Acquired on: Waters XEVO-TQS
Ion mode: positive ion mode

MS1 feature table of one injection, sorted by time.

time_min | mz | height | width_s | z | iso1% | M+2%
2.75 | 346.406 | 8.8e6 | 10 | - | - | -
2.77 | 761.067 | 9.7e6 | 8 | - | - | -
2.79 | 516.746 | 8.8e6 | 6 | - | - | -
2.79 | 306.460 | 8.7e6 | 6 | - | - | -
2.80 | 459.967 | 1.2e7 | 46 | - | - | -
2.80 | 306.204 | 1.0e7 | 18 | - | - | -
2.80 | 335.012 | 9.7e6 | 32 | - | - | -
2.80 | 460.543 | 9.5e6 | 63 | - | - | -
2.80 | 90.775 | 8.5e6 | 7 | - | - | -
2.82 | 335.076 | 1.0e7 | 43 | - | - | -
2.82 | 388.720 | 9.4e6 | 12 | - | - | -
2.84 | 612.313 | 9.7e6 | 7 | - | - | -
2.84 | 760.811 | 8.8e6 | 10 | - | - | -
2.86 | 798.831 | 1.1e7 | 33 | - | - | -
2.86 | 760.619 | 1.1e7 | 50 | - | - | -
2.86 | 306.140 | 1.1e7 | 53 | - | - | -
2.88 | 760.875 | 1.0e7 | 40 | - | - | -
2.88 | 346.214 | 9.5e6 | 10 | - | - | -
2.89 | 335.268 | 1.1e7 | 52 | - | - | -
2.89 | 334.948 | 9.6e6 | 14 | - | - | -
2.89 | 402.611 | 9.4e6 | 12 | - | - | -
2.91 | 760.747 | 9.4e6 | 15 | - | - | -
2.91 | 761.003 | 9.3e6 | 20 | - | - | -
2.93 | 335.396 | 9.5e6 | 22 | - | - | -
2.95 | 760.555 | 1.0e7 | 41 | - | - | -
2.95 | 335.332 | 1.0e7 | 52 | - | - | -
2.95 | 535.565 | 9.4e6 | 12 | - | - | -
2.96 | 761.131 | 9.2e6 | 11 | - | - | -
2.96 | 362.986 | 7.8e6 | 7 | - | - | -
3.02 | 761.067 | 9.8e6 | 17 | - | - | -
3.03 | 305.820 | 1.0e7 | 24 | - | - | -
3.03 | 760.811 | 9.8e6 | 8 | - | - | -
3.03 | 798.575 | 8.7e6 | 16 | - | - | -
3.05 | 798.959 | 1.1e7 | 38 | - | - | -
3.05 | 760.683 | 8.8e6 | 12 | - | - | -
3.07 | 306.268 | 1.0e7 | 50 | - | - | -
3.07 | 306.076 | 9.0e6 | 13 | - | - | -
3.07 | 90.775 | 9.0e6 | 11 | - | - | -
3.09 | 346.022 | 1.0e7 | 11 | - | - | -
3.09 | 346.278 | 9.4e6 | 22 | - | - | -
3.16 | 387.760 | 1.0e7 | 66 | - | - | -
3.16 | 570.579 | 9.9e6 | 15 | - | - | -
3.16 | 346.214 | 8.6e6 | 7 | - | - | -
3.17 | 268.562 | 1.0e7 | 42 | - | - | -
3.17 | 757.355 | 9.8e6 | 14 | - | - | -
3.17 | 570.131 | 9.8e6 | 17 | - | - | -
3.17 | 686.691 | 9.6e6 | 19 | - | - | -
3.17 | 306.012 | 8.5e6 | 7 | - | - | -
3.25 | 611.545 | 8.1e6 | 13 | - | - | -
3.26 | 799.279 | 9.8e6 | 14 | - | - | -
3.28 | 760.939 | 8.8e6 | 37 | - | - | -
3.28 | 611.481 | 8.0e6 | 6 | - | - | -
3.30 | 402.611 | 9.3e6 | 24 | - | - | -
3.32 | 516.682 | 9.9e6 | 21 | - | - | -
3.32 | 335.396 | 9.1e6 | 14 | - | - | -
3.32 | 710.054 | 8.7e6 | 16 | - | - | -
3.33 | 760.683 | 1.1e7 | 24 | - | - | -
3.33 | 306.396 | 8.5e6 | 8 | - | - | -
3.35 | 833.266 | 1.0e7 | 40 | - | - | -
3.35 | 306.332 | 8.8e6 | 7 | - | - | -
3.37 | 90.839 | 9.1e6 | 20 | - | - | -
3.40 | 180.471 | 1.2e7 | 19 | - | - | -
3.40 | 751.146 | 9.0e6 | 30 | - | - | -
3.42 | 760.811 | 9.3e6 | 21 | - | - | -
3.42 | 570.643 | 7.7e6 | 10 | - | - | -
3.44 | 487.877 | 1.0e7 | 15 | - | - | -
3.44 | 799.663 | 8.1e6 | 8 | - | - | -
3.46 | 182.263 | 1.1e7 | 48 | - | - | -
3.51 | 91.223 | 1.0e7 | 14 | - | - | -
3.51 | 834.098 | 9.2e6 | 7 | - | - | -
3.51 | 610.649 | 9.1e6 | 10 | - | - | -
3.51 | 751.210 | 8.2e6 | 7 | - | - | -
3.53 | 686.883 | 9.3e6 | 26 | - | - | -
3.53 | 683.362 | 9.0e6 | 12 | - | - | -
3.53 | 686.563 | 8.5e6 | 11 | - | - | -
3.53 | 345.958 | 8.5e6 | 17 | - | - | -
3.53 | 346.342 | 8.3e6 | 15 | - | - | -
3.55 | 181.943 | 1.1e7 | 59 | - | - | -
3.55 | 182.135 | 1.1e7 | 55 | - | - | -
3.55 | 181.815 | 1.1e7 | 36 | - | - | -
3.55 | 686.627 | 9.2e6 | 13 | - | - | -
3.56 | 335.012 | 9.9e6 | 11 | - | - | -
3.56 | 760.747 | 9.6e6 | 14 | - | - | -
3.56 | 460.352 | 9.1e6 | 38 | - | - | -
3.58 | 182.199 | 1.2e7 | 46 | - | - | -
3.58 | 751.082 | 9.4e6 | 5 | - | - | -
3.58 | 611.097 | 8.2e6 | 20 | - | - | -
3.58 | 335.268 | 7.9e6 | 12 | - | - | -
3.62 | 182.071 | 1.1e7 | 54 | - | - | -
3.62 | 335.140 | 9.8e6 | 35 | - | - | -
3.62 | 687.203 | 8.8e6 | 11 | - | - | -
3.63 | 182.007 | 1.1e7 | 36 | - | - | -
3.63 | 760.875 | 9.7e6 | 38 | - | - | -
3.63 | 182.327 | 9.7e6 | 37 | - | - | -
3.65 | 305.820 | 9.4e6 | 29 | - | - | -
3.67 | 686.691 | 9.5e6 | 34 | - | - | -
3.69 | 346.086 | 7.7e6 | 11 | - | - | -
3.74 | 335.076 | 9.7e6 | 6 | - | - | -
3.74 | 402.548 | 9.7e6 | 32 | - | - | -
3.74 | 760.811 | 8.8e6 | 7 | - | - | -
3.74 | 335.396 | 7.9e6 | 10 | - | - | -
3.74 | 305.884 | 7.7e6 | 11 | - | - | -
3.76 | 387.760 | 7.8e6 | 5 | - | - | -
3.77 | 751.082 | 9.9e6 | 19 | - | - | -
3.77 | 610.265 | 9.2e6 | 34 | - | - | -
3.79 | 145.131 | 9.0e6 | 25 | - | - | -
3.79 | 325.857 | 8.9e6 | 12 | - | - | -
3.81 | 833.650 | 1.0e7 | 17 | - | - | -
3.81 | 831.474 | 9.6e6 | 8 | - | - | -
3.81 | 335.204 | 8.8e6 | 18 | - | - | -
3.81 | 686.627 | 8.0e6 | 7 | - | - | -
3.81 | 388.720 | 7.9e6 | 10 | - | - | -
3.83 | 686.883 | 9.6e6 | 39 | - | - | -
3.83 | 709.925 | 9.3e6 | 6 | - | - | -
3.83 | 686.435 | 8.6e6 | 6 | - | - | -
3.83 | 91.095 | 8.4e6 | 17 | - | - | -
3.85 | 335.268 | 9.2e6 | 8 | - | - | -
3.85 | 90.967 | 9.1e6 | 41 | - | - | -
3.86 | 833.714 | 9.5e6 | 16 | - | - | -
3.86 | 460.415 | 9.4e6 | 30 | - | - | -
3.86 | 362.858 | 8.8e6 | 18 | - | - | -
3.86 | 709.862 | 8.7e6 | 12 | - | - | -
3.86 | 710.054 | 7.6e6 | 10 | - | - | -
3.90 | 516.618 | 1.0e7 | 22 | - | - | -
3.92 | 570.387 | 9.6e6 | 34 | - | - | -
3.92 | 570.131 | 8.8e6 | 15 | - | - | -
3.92 | 611.097 | 7.4e6 | 12 | - | - | -
3.93 | 833.330 | 1.1e7 | 8 | - | - | -
3.93 | 460.287 | 9.2e6 | 19 | - | - | -
3.93 | 306.076 | 8.2e6 | 29 | - | - | -
3.97 | 833.394 | 1.1e7 | 38 | - | - | -
3.97 | 750.698 | 9.2e6 | 16 | - | - | -
3.97 | 570.259 | 9.1e6 | 8 | - | - | -
3.97 | 325.857 | 8.7e6 | 7 | - | - | -
3.97 | 460.095 | 8.2e6 | 15 | - | - | -
4.00 | 800.111 | 1.0e7 | 40 | - | - | -
4.00 | 487.877 | 9.9e6 | 22 | - | - | -
4.00 | 306.268 | 9.9e6 | 29 | - | - | -
4.00 | 710.054 | 8.7e6 | 13 | - | - | -
4.00 | 182.007 | 8.5e6 | 17 | - | - | -
4.02 | 751.146 | 8.9e6 | 16 | - | - | -
4.02 | 686.499 | 8.7e6 | 16 | - | - | -
4.02 | 798.447 | 8.3e6 | 26 | - | - | -
4.02 | 90.839 | 8.0e6 | 6 | - | - | -
4.02 | 387.760 | 7.9e6 | 13 | - | - | -
4.02 | 831.410 | 7.5e6 | 10 | - | - | -
4.04 | 335.268 | 9.1e6 | 5 | - | - | -
4.04 | 686.563 | 9.1e6 | 14 | - | - | -
4.04 | 761.003 | 8.6e6 | 7 | - | - | -
4.04 | 687.203 | 8.2e6 | 15 | - | - | -
4.04 | 760.619 | 8.1e6 | 17 | - | - | -
4.04 | 833.458 | 8.1e6 | 14 | - | - | -
4.04 | 334.948 | 7.7e6 | 12 | - | - | -
4.06 | 459.967 | 8.6e6 | 12 | - | - | -
4.07 | 799.599 | 1.0e7 | 49 | - | - | -
4.09 | 138.985 | 9.7e6 | 5 | - | - | -
4.09 | 362.858 | 9.5e6 | 10 | - | - | -
4.11 | 182.199 | 9.5e6 | 10 | - | - | -
4.11 | 750.570 | 8.4e6 | 8 | - | - | -
4.11 | 305.820 | 8.0e6 | 10 | - | - | -
4.13 | 760.811 | 1.0e7 | 16 | - | - | -
4.13 | 760.555 | 9.8e6 | 25 | - | - | -
4.13 | 760.939 | 8.9e6 | 12 | - | - | -
4.16 | 144.747 | 1.2e7 | 76 | - | - | -
4.16 | 460.287 | 8.0e6 | 8 | - | - | -
4.18 | 268.562 | 9.1e6 | 20 | - | - | -
4.18 | 402.548 | 8.9e6 | 21 | - | - | -
4.20 | 144.939 | 1.2e7 | 96 | - | - | -
4.22 | 687.011 | 9.8e6 | 24 | - | - | -
4.22 | 335.204 | 8.9e6 | 5 | - | - | -
4.22 | 358.953 | 8.7e6 | 13 | - | - | -
4.22 | 687.203 | 8.5e6 | 8 | - | - | -
4.23 | 609.561 | 8.8e6 | 22 | - | - | -
4.23 | 306.140 | 8.7e6 | 8 | - | - | -
4.25 | 358.633 | 8.2e6 | 11 | - | - | -
4.27 | 687.139 | 9.4e6 | 26 | - | - | -
4.27 | 401.907 | 9.3e6 | 7 | - | - | -
4.27 | 570.515 | 8.1e6 | 17 | - | - | -
4.29 | 358.377 | 9.0e6 | 11 | - | - | -
4.30 | 145.195 | 1.0e7 | 34 | - | - | -
4.30 | 760.747 | 9.6e6 | 25 | - | - | -
4.32 | 833.266 | 9.5e6 | 19 | - | - | -
4.32 | 358.569 | 9.1e6 | 41 | - | - | -
4.32 | 833.650 | 8.0e6 | 19 | - | - | -
4.36 | 91.031 | 8.8e6 | 12 | - | - | -
4.37 | 358.697 | 9.0e6 | 17 | - | - | -
4.37 | 305.820 | 8.0e6 | 8 | - | - | -
4.39 | 145.003 | 1.2e7 | 109 | - | - | -
4.39 | 800.047 | 1.1e7 | 80 | - | - | -
4.39 | 686.819 | 1.1e7 | 21 | - | - | -
4.39 | 358.761 | 8.6e6 | 19 | - | - | -
4.39 | 362.858 | 7.9e6 | 8 | - | - | -
4.41 | 268.562 | 9.3e6 | 10 | - | - | -
4.41 | 358.825 | 9.1e6 | 17 | - | - | -
4.41 | 570.259 | 8.7e6 | 13 | - | - | -
4.41 | 800.495 | 8.6e6 | 12 | - | - | -
4.41 | 710.118 | 8.2e6 | 12 | - | - | -
4.45 | 334.884 | 9.9e6 | 22 | - | - | -
4.45 | 144.619 | 9.7e6 | 36 | - | - | -
4.45 | 761.067 | 8.5e6 | 10 | - | - | -
